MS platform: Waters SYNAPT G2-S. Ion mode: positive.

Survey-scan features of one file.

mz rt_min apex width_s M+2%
473.827 16.61 5.9e2 2 -
328.710 16.61 3.4e2 2 -
434.249 16.63 3.9e2 2 -
277.038 16.63 3.6e2 2 -
296.192 16.63 4.0e2 2 -
450.815 16.64 3.7e2 5 -
479.263 16.64 3.0e2 3 -
451.319 16.64 3.9e2 3 -
410.297 16.65 3.7e2 1 -
500.298 16.65 3.4e2 1 -
451.351 16.65 3.0e2 2 -
170.129 16.67 3.0e2 2 -
550.312 16.67 4.7e2 2 -
260.165 16.68 3.9e2 4 -
273.062 16.69 4.3e2 9 -
369.287 16.69 3.5e2 2 -
396.263 16.69 5.5e2 3 -
550.318 16.69 5.4e2 6 -
393.104 16.69 4.2e2 11 -
633.389 16.69 3.9e2 13 -
296.193 16.69 3.8e2 6 -
474.315 16.69 3.5e2 3 -
546.341 16.69 3.1e2 1 -
352.198 16.69 3.0e2 2 -
381.803 16.70 3.1e2 3 -
501.282 16.70 5.1e2 9 -
210.186 16.70 3.8e2 4 -
373.253 16.71 5.1e2 5 -
317.699 16.71 3.6e2 5 -
396.263 16.71 5.0e2 5 -
407.225 16.71 4.1e2 3 -
434.236 16.71 6.1e2 3 -
474.324 16.71 3.7e2 5 -
564.334 16.72 5.4e2 5 -
545.333 16.72 4.9e2 5 -
466.317 16.75 4.3e2 6 -
254.163 16.75 4.0e2 3 -
223.065 16.75 3.0e2 6 -
506.271 16.75 3.6e2 4 -
588.388 16.75 3.4e2 4 -
277.039 16.76 3.7e2 9 -
544.303 16.76 3.4e2 5 -
303.739 16.76 3.2e2 1 -
279.093 16.76 5.0e2 1 -
346.311 16.76 3.7e2 1 -
546.315 16.77 3.1e2 2 -
295.194 16.77 5.7e2 2 -
180.979 16.77 3.6e2 3 -
544.306 16.77 4.3e2 3 -
428.783 16.77 4.0e2 4 -
381.802 16.77 3.5e2 1 -
564.350 16.78 4.1e2 2 -
451.323 16.78 3.0e2 5 -
551.325 16.79 4.0e2 4 -
296.195 16.79 3.0e2 2 -
279.095 16.79 3.7e2 3 -
310.194 16.80 3.7e2 3 -
319.086 16.80 3.8e2 7 -
466.819 16.80 3.7e2 3 -
495.353 16.80 3.6e2 4 -
295.221 16.80 5.4e2 3 -
170.129 16.80 4.3e2 2 -
434.248 16.81 3.0e2 1 -
358.960 16.81 4.5e2 1 -
260.165 16.82 4.5e2 2 -
589.377 16.82 3.9e2 1 -
410.792 16.82 3.3e2 2 -
429.284 16.82 3.1e2 2 -
589.389 16.83 3.3e2 4 -
485.281 16.83 3.6e2 4 -
466.318 16.84 4.4e2 1 -
507.324 16.84 3.5e2 5 -
181.170 16.85 3.3e2 5 -
296.193 16.85 3.3e2 5 -
519.322 16.86 4.9e2 3 -
260.958 16.86 4.3e2 3 -
295.197 16.86 3.8e2 1 -
411.297 16.86 3.8e2 2 -
338.227 16.86 3.6e2 2 -
167.155 16.86 3.5e2 6 -
240.208 16.86 4.8e2 6 -
375.257 16.86 3.9e2 1 -
295.193 16.86 3.3e2 4 -
506.268 16.87 3.6e2 3 -
341.273 16.87 3.6e2 2 -
479.269 16.87 3.5e2 7 -
500.276 16.87 5.4e2 2 -
147.011 16.87 3.7e2 4 -
157.977 16.87 3.4e2 1 -
491.324 16.88 3.3e2 3 -
532.928 16.88 3.6e2 4 -
564.339 16.88 4.3e2 2 -
396.269 16.88 3.9e2 1 -
481.823 16.88 3.5e2 1 -
452.820 16.89 3.1e2 5 -
421.775 16.89 4.2e2 2 -
379.270 16.89 3.8e2 3 -
507.320 16.89 3.3e2 2 -
481.324 16.90 4.2e2 5 -
317.700 16.90 3.6e2 9 -
